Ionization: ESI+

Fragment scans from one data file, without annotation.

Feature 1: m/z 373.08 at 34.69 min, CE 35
mass/charge|abundance
245.88|292
246.98|433
328.32|537
329.99|420
346.12|285
346.87|385
354.70|524
355.51|281
363.78|562
373.06|1000

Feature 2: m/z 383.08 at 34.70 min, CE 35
mass/charge|abundance
232.88|910
274.95|946
277.15|704
292.76|512
327.06|538
339.01|670
354.87|873
365.06|831
374.10|613
382.91|1000

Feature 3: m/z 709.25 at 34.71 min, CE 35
mass/charge|abundance
599.27|113
645.61|91
690.70|348
691.37|209
692.47|154
693.24|313
696.35|492
697.01|1000
699.44|231
700.48|141

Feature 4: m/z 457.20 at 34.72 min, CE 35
mass/charge|abundance
316.13|256
329.25|512
342.92|204
348.71|311
383.16|436
413.00|219
439.34|536
443.46|241
448.19|1000
448.96|351

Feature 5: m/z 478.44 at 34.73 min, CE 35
mass/charge|abundance
275.03|223
361.11|590
399.33|1000
405.93|149
433.11|142
434.00|277
437.05|165
460.07|268
461.15|406
466.73|159

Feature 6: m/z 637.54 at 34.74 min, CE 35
mass/charge|abundance
561.64|676
564.68|499
565.82|436
573.22|628
577.07|610
593.44|414
594.38|470
619.00|803
627.97|1000
628.84|393

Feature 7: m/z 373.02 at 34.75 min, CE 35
mass/charge|abundance
246.02|308
298.67|337
314.75|320
328.95|320
346.63|260
348.00|346
355.05|702
361.06|568
363.92|555
372.70|1000

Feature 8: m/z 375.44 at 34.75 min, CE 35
mass/charge|abundance
118.93|458
217.90|345
246.88|409
247.99|1000
249.09|467
264.62|403
330.91|756
331.86|889
356.98|558
375.70|367

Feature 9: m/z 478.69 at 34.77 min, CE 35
mass/charge|abundance
247.13|164
275.06|220
360.96|522
399.50|1000
434.04|188
460.17|216
461.09|344
462.13|149
469.17|186
470.14|146

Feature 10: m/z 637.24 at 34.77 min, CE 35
mass/charge|abundance
545.16|314
562.88|269
567.78|276
592.59|433
594.04|348
618.80|1000
619.83|257
624.73|364
625.50|247
627.42|362

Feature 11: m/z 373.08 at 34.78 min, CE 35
mass/charge|abundance
245.99|708
247.03|478
262.91|400
316.77|393
329.95|416
344.81|427
346.75|460
354.97|989
363.76|500
372.96|1000

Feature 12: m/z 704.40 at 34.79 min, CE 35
mass/charge|abundance
387.41|176
576.80|154
577.55|256
639.69|182
642.56|171
686.51|227
688.07|296
692.15|1000
694.13|228
694.89|506

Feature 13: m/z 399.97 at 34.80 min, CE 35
mass/charge|abundance
214.79|534
337.22|635
355.09|586
355.86|1000
356.87|594
361.22|720
382.18|901
390.01|543
390.89|697
400.10|664

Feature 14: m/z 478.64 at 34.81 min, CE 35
mass/charge|abundance
247.07|128
275.15|166
361.06|474
399.55|1000
433.77|129
434.91|159
460.15|168
461.19|448
467.18|116
469.41|281

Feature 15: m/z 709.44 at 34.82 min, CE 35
mass/charge|abundance
577.31|52
599.45|52
664.88|106
690.58|60
691.23|287
692.62|84
693.25|382
697.07|1000
699.62|59
700.76|47

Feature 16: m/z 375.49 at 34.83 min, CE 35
mass/charge|abundance
118.88|441
247.94|1000
249.01|558
264.76|504
318.95|427
330.91|662
331.88|824
357.04|646
357.98|532
375.85|427

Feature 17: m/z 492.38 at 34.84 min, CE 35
mass/charge|abundance
365.02|346
418.96|330
419.84|324
428.15|603
431.92|326
447.90|433
449.07|463
474.11|857
476.70|493
483.15|1000

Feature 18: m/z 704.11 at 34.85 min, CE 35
mass/charge|abundance
387.29|193
577.48|230
631.48|182
659.26|299
685.61|551
686.48|211
688.12|320
692.16|1000
694.36|972
695.10|438

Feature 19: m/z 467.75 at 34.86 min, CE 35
mass/charge|abundance
377.94|1000
404.02|365
406.20|316
408.85|944
410.50|675
411.27|337
422.98|441
450.22|449
458.64|558
467.90|356

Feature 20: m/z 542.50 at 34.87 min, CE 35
mass/charge|abundance
204.02|775
317.33|841
427.42|1000
428.36|268
474.19|203
475.43|142
524.68|959
525.36|162
532.81|272
533.61|727

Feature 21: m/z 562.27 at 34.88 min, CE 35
mass/charge|abundance
446.58|109
495.34|120
497.62|197
504.18|254
520.72|314
521.54|126
543.82|120
544.66|198
552.79|1000
553.64|563

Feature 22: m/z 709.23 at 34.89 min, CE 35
mass/charge|abundance
577.38|39
581.10|36
599.36|46
665.11|69
688.56|44
690.99|417
692.96|441
696.98|1000
698.74|42
699.72|39

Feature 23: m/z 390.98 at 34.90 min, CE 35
mass/charge|abundance
316.93|458
334.86|401
346.20|397
346.99|862
362.92|440
364.82|575
372.99|661
380.81|774
381.72|741
390.89|1000

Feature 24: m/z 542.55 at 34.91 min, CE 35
mass/charge|abundance
204.14|637
317.37|698
427.28|1000
428.32|276
474.18|195
475.26|115
524.60|844
525.36|125
532.83|327
533.59|940

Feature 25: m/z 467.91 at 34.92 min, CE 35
mass/charge|abundance
337.13|343
352.12|252
377.92|1000
403.81|338
408.70|681
410.46|683
423.02|286
449.21|235
450.07|370
456.14|293

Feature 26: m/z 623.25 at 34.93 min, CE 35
mass/charge|abundance
561.17|422
578.98|395
579.96|488
605.02|1000
606.68|434
608.57|417
611.12|605
613.42|432
614.21|455
622.87|551

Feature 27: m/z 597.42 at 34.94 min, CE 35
mass/charge|abundance
523.12|443
524.77|441
532.35|605
537.03|429
541.10|950
552.80|531
554.84|473
578.99|1000
585.05|558
588.07|840

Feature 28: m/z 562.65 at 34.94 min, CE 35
mass/charge|abundance
471.75|75
498.47|98
504.27|90
504.92|111
520.71|136
521.46|179
544.37|130
545.12|215
553.23|1000
554.03|691

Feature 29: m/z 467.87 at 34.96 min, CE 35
mass/charge|abundance
375.87|296
378.05|251
393.90|117
403.78|140
406.20|143
408.82|167
410.56|1000
446.36|288
450.18|138
459.06|118

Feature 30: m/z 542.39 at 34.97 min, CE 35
mass/charge|abundance
203.98|626
317.35|711
427.23|753
428.40|322
452.00|250
522.32|285
523.68|242
524.81|897
532.70|789
533.45|1000

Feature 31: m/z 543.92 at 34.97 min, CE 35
mass/charge|abundance
204.12|307
317.32|290
428.32|516
429.14|296
453.93|298
476.06|260
525.24|288
526.17|990
534.27|824
535.03|1000

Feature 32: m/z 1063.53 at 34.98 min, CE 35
mass/charge|abundance
980.95|53
981.78|36
990.21|87
994.25|76
996.41|37
997.23|69
999.32|32
1045.16|1000
1047.98|53
1048.60|38

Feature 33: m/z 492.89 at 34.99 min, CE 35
mass/charge|abundance
418.97|237
420.11|326
435.45|759
448.86|448
473.94|366
475.04|1000
477.66|262
482.51|303
483.60|863
492.78|495

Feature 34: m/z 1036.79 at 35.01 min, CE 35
mass/charge|abundance
500.30|155
577.35|230
581.26|193
599.43|276
686.48|149
779.62|287
842.39|199
860.55|189
894.43|247
1018.78|1000

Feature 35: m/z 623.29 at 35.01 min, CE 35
mass/charge|abundance
344.17|315
554.29|375
558.71|341
603.33|331
604.79|937
605.63|734
606.56|1000
611.47|537
613.91|844
614.83|466

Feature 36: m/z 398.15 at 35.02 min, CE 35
mass/charge|abundance
338.17|484
342.87|472
353.98|758
354.86|768
379.91|1000
381.00|486
382.94|423
388.45|708
389.10|521
397.99|917

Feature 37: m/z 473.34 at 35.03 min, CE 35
mass/charge|abundance
337.06|1000
345.25|202
345.92|184
354.85|274
428.91|189
454.95|303
455.88|163
458.68|124
463.46|317
464.43|247

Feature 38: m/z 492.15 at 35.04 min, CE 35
mass/charge|abundance
427.98|434
434.81|449
447.96|480
449.00|517
450.90|643
473.56|709
474.24|820
475.04|618
483.04|1000
491.97|694

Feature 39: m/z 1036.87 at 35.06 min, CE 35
mass/charge|abundance
577.41|197
581.25|169
599.35|305
755.35|152
779.48|353
842.42|150
860.44|144
894.49|271
911.53|169
1018.80|1000

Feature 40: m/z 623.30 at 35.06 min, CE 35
mass/charge|abundance
344.13|393
489.23|242
550.78|370
564.12|346
578.88|366
579.95|250
604.50|618
605.55|842
606.40|1000
614.08|589

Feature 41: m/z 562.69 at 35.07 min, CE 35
mass/charge|abundance
439.19|48
440.90|54
472.03|47
498.16|56
504.49|102
521.20|100
544.06|100
545.14|181
553.57|1000
554.56|138

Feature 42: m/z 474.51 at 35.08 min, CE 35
mass/charge|abundance
338.11|436
345.95|505
399.97|432
429.95|613
431.08|579
456.04|949
457.26|772
459.29|468
464.10|923
465.03|1000

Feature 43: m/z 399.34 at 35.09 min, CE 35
mass/charge|abundance
326.85|586
343.99|546
355.00|938
355.94|604
380.96|945
382.14|683
387.58|647
389.96|986
390.63|902
399.10|1000

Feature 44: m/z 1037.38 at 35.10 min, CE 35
mass/charge|abundance
500.29|267
577.52|309
599.41|515
779.52|548
842.51|309
860.53|336
894.48|516
911.42|345
1018.51|1000
1019.15|683

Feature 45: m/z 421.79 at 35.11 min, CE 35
mass/charge|abundance
330.87|772
332.03|1000
348.79|361
349.71|474
377.26|466
378.13|476
392.88|456
403.18|363
404.01|363
411.95|477

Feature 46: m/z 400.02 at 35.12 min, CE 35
mass/charge|abundance
337.15|504
355.90|663
356.90|574
382.11|1000
384.92|560
388.00|538
390.30|948
391.16|479
395.08|496
399.92|600

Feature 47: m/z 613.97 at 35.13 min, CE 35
mass/charge|abundance
549.77|473
550.55|519
569.28|405
595.84|1000
598.07|594
602.14|597
603.50|402
604.89|727
605.71|466
613.72|563

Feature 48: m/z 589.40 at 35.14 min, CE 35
mass/charge|abundance
462.10|209
498.91|186
516.99|180
544.70|174
547.94|272
562.81|167
570.96|645
577.22|315
579.90|1000
580.88|383

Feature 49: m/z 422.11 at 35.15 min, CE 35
mass/charge|abundance
272.17|24
327.94|30
336.89|26
353.13|34
412.96|1000

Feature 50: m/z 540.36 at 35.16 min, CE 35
mass/charge|abundance
406.18|1000
420.67|130
479.21|597
495.51|141
522.10|311
523.06|237
526.87|129
528.00|131
530.64|175
531.42|271

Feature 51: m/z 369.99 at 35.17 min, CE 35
mass/charge|abundance
242.13|156
242.84|1000
260.89|192
325.78|350
352.07|329
359.63|170
360.57|252
361.33|159
363.39|346
369.63|522

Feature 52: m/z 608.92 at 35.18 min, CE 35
mass/charge|abundance
534.48|508
536.83|533
544.28|318
564.47|631
566.16|747
590.66|1000
591.41|620
596.51|517
597.31|637
598.19|330

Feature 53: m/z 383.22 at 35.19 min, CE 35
mass/charge|abundance
232.96|691
249.06|560
274.88|1000
277.21|664
292.95|469
339.07|870
354.97|638
365.07|555
373.10|449
383.04|978

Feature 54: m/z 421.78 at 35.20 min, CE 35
mass/charge|abundance
272.11|27
327.80|29
336.83|28
349.37|20
353.23|37
412.90|1000

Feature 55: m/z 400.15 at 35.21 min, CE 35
mass/charge|abundance
283.08|694
325.91|451
337.13|792
355.80|768
356.96|489
358.13|729
382.12|819
385.39|443
390.09|493
391.01|1000

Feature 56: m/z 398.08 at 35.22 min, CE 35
mass/charge|abundance
327.40|360
337.19|799
338.05|365
353.04|399
354.00|608
354.85|502
380.01|755
388.77|716
391.80|365
397.94|1000

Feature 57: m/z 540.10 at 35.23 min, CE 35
mass/charge|abundance
406.10|1000
479.24|237
495.90|122
521.39|92
522.20|418
523.19|167
528.14|115
531.04|187
531.78|112
539.96|100

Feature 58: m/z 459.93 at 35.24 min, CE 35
mass/charge|abundance
345.22|349
385.99|343
395.90|338
415.92|353
431.74|353
442.10|749
443.32|502
445.54|378
447.78|349
450.57|1000

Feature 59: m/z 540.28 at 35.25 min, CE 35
mass/charge|abundance
406.17|1000
467.17|95
468.23|104
479.25|517
496.10|85
522.25|211
523.08|172
528.33|139
530.71|167
531.62|216

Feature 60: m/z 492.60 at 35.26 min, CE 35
mass/charge|abundance
435.21|640
447.90|358
448.87|373
452.13|391
474.38|1000
475.18|312
476.69|299
483.10|553
483.85|450
492.80|462

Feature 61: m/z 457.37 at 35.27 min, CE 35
mass/charge|abundance
329.19|318
383.02|200
413.08|203
414.03|162
439.10|630
440.14|238
446.27|151
448.17|1000
448.99|213
456.98|375

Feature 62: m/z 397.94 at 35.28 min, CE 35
mass/charge|abundance
337.09|1000
338.12|362
353.98|494
354.88|217
379.89|649
382.41|360
387.51|291
388.25|209
388.96|563
397.97|463

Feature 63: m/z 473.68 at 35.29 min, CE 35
mass/charge|abundance
337.12|1000
345.23|246
354.19|183
354.90|309
455.14|243
456.14|296
457.55|226
461.81|186
463.69|755
464.65|325

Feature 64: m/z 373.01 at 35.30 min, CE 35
mass/charge|abundance
245.87|274
317.07|211
328.24|198
329.10|225
330.91|221
354.37|698
355.16|585
356.23|213
364.03|1000
372.82|705

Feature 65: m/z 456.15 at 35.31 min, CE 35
mass/charge|abundance
391.94|250
412.03|359
413.09|451
438.17|1000
439.35|256
440.54|506
444.04|665
445.96|394
447.09|904
455.81|535

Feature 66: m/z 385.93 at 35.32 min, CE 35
mass/charge|abundance
175.06|888
258.94|429
327.85|450
332.31|896
341.96|772
367.49|908
368.26|1000
376.35|712
377.33|638
385.75|859

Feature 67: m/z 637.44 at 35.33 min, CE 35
mass/charge|abundance
565.00|394
576.34|406
592.68|408
618.81|1000
619.73|686
620.41|495
622.94|445
626.05|425
627.72|603
628.50|706

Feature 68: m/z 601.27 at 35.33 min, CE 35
mass/charge|abundance
473.89|580
510.79|653
526.75|783
528.75|586
541.05|919
557.08|939
582.85|958
589.17|835
591.69|1000
592.65|735

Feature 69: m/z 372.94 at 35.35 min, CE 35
mass/charge|abundance
244.78|441
245.99|487
306.84|435
315.10|349
316.18|350
346.70|363
354.35|1000
355.15|994
362.95|856
363.85|810

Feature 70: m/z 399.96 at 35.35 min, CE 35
mass/charge|abundance
214.81|582
337.03|772
354.76|554
355.89|706
357.02|844
381.49|1000
389.88|807
390.67|905
391.37|587
399.83|708

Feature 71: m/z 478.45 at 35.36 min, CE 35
mass/charge|abundance
387.64|424
403.91|611
405.78|463
406.78|678
433.76|772
434.85|424
460.03|843
461.14|826
469.06|1000
469.96|854

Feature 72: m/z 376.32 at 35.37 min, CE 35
mass/charge|abundance
246.86|464
248.64|831
249.93|679
304.86|345
330.74|362
331.84|1000
332.98|472
350.14|439
366.61|555
376.66|372

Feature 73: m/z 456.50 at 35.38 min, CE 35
mass/charge|abundance
393.17|322
399.09|481
411.91|493
412.90|529
438.13|1000
439.25|411
444.55|557
446.87|586
447.57|973
456.75|341

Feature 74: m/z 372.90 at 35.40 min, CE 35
mass/charge|abundance
313.01|389
314.16|315
327.85|334
328.99|727
346.92|387
354.19|673
355.11|1000
358.34|383
363.04|800
364.09|879

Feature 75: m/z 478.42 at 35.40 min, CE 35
mass/charge|abundance
404.81|350
406.87|233
433.94|518
434.83|322
436.95|288
460.02|635
461.04|479
463.71|326
466.02|312
469.41|1000

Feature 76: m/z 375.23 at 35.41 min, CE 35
mass/charge|abundance
118.94|355
246.86|298
247.95|1000
249.00|491
264.80|323
330.76|324
331.71|701
349.17|290
357.10|454
366.04|289

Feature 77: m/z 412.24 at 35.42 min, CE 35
mass/charge|abundance
227.09|404
244.74|494
277.86|210
327.73|1000
367.88|355
368.85|219
385.56|293
393.95|241
402.80|413
403.84|224

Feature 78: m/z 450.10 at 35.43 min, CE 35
mass/charge|abundance
321.99|536
323.05|1000
406.04|400
431.90|324
434.94|611
438.28|325
440.24|353
440.86|663
441.48|302
449.75|348

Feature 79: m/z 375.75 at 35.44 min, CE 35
mass/charge|abundance
247.90|1000
249.00|655
319.87|326
330.96|437
331.93|964
347.88|329
357.07|302
357.98|551
366.17|331
375.83|617

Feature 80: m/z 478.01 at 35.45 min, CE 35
mass/charge|abundance
403.41|253
405.96|237
414.08|386
433.94|600
434.83|244
459.68|1000
460.45|693
461.47|264
468.43|933
469.61|600

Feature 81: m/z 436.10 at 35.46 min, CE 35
mass/charge|abundance
345.92|171
375.90|133
391.46|99
392.06|139
392.98|110
393.87|130
417.87|287
426.76|1000
427.38|177
435.80|157

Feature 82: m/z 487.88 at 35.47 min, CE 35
mass/charge|abundance
317.27|84
352.19|87
354.02|170
395.20|61
444.01|69
469.66|111
470.47|130
479.20|1000
479.91|233
487.52|75

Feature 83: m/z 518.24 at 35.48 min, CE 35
mass/charge|abundance
391.01|224
453.85|297
473.05|262
473.94|227
475.06|367
500.12|632
501.14|374
508.67|359
509.30|1000
517.88|266

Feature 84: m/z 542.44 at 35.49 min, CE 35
mass/charge|abundance
414.87|331
451.84|312
470.02|383
477.17|330
479.51|324
497.00|338
524.04|531
524.82|479
525.42|580
533.09|1000

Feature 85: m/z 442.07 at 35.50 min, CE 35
mass/charge|abundance
314.88|243
397.94|257
423.43|312
424.13|351
426.49|284
429.87|251
430.75|254
432.28|1000
432.99|771
441.74|306

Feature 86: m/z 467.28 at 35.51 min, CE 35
mass/charge|abundance
374.95|880
377.36|579
377.98|619
392.57|579
402.87|1000
408.99|517
422.94|578
449.08|993
457.73|700
458.37|767

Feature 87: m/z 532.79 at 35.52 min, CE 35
mass/charge|abundance
459.97|479
472.83|440
488.20|432
492.07|376
514.09|695
515.05|772
516.13|400
518.91|711
523.50|1000
524.44|324

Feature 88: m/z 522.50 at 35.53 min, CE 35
mass/charge|abundance
447.35|208
448.81|178
462.27|179
466.86|205
478.98|172
504.06|507
505.06|454
513.15|1000
513.99|373
522.12|199

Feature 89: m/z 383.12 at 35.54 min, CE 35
mass/charge|abundance
232.90|698
274.93|900
277.10|855
338.65|1000
354.82|579
356.93|623
365.09|836
372.06|559
373.74|845
376.39|572

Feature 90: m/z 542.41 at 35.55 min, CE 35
mass/charge|abundance
204.13|751
317.21|755
427.45|1000
428.41|212
474.33|193
475.24|182
523.61|129
524.69|774
525.47|325
533.64|951

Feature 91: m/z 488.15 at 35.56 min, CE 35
mass/charge|abundance
317.27|106
352.13|113
354.04|363
416.82|101
444.02|70
444.97|86
469.75|157
470.48|167
479.16|1000
479.97|378

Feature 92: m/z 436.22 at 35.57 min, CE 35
mass/charge|abundance
345.74|428
363.00|221
392.06|307
392.83|229
393.89|234
418.12|611
423.89|222
426.09|198
426.78|1000
427.52|592

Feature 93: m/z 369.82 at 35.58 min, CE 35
mass/charge|abundance
242.90|1000
260.49|318
297.99|211
315.04|164
325.75|391
343.44|182
351.61|413
360.70|340
363.56|426
369.99|304

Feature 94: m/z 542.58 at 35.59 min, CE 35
mass/charge|abundance
204.14|307
317.22|471
409.26|443
427.59|593
428.52|200
497.94|174
524.30|311
525.54|688
531.06|183
533.97|1000

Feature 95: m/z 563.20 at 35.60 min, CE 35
mass/charge|abundance
452.87|60
472.04|118
489.27|62
498.85|78
501.72|271
544.72|217
545.46|144
546.22|58
553.79|1000
554.54|550

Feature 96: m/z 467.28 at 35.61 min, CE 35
mass/charge|abundance
374.86|856
377.93|984
400.18|424
403.03|773
408.84|860
422.96|839
438.79|473
448.90|1000
450.24|353
458.16|945

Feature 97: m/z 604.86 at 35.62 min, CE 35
mass/charge|abundance
542.04|557
559.90|395
562.79|458
577.04|451
586.00|558
586.94|1000
593.02|617
594.62|384
595.64|761
604.83|376

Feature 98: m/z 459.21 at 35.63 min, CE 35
mass/charge|abundance
384.52|302
400.07|323
413.78|267
414.85|456
415.95|439
431.86|293
441.06|1000
449.27|476
449.92|458
450.63|414

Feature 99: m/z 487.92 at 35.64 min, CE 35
mass/charge|abundance
317.31|122
351.94|60
353.96|217
395.31|91
443.82|60
469.64|56
470.25|119
470.96|65
478.28|82
479.39|1000

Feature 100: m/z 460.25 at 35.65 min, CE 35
mass/charge|abundance
332.88|376
345.38|563
387.97|369
392.82|498
415.42|502
431.73|389
441.98|788
443.11|801
445.24|612
450.98|1000
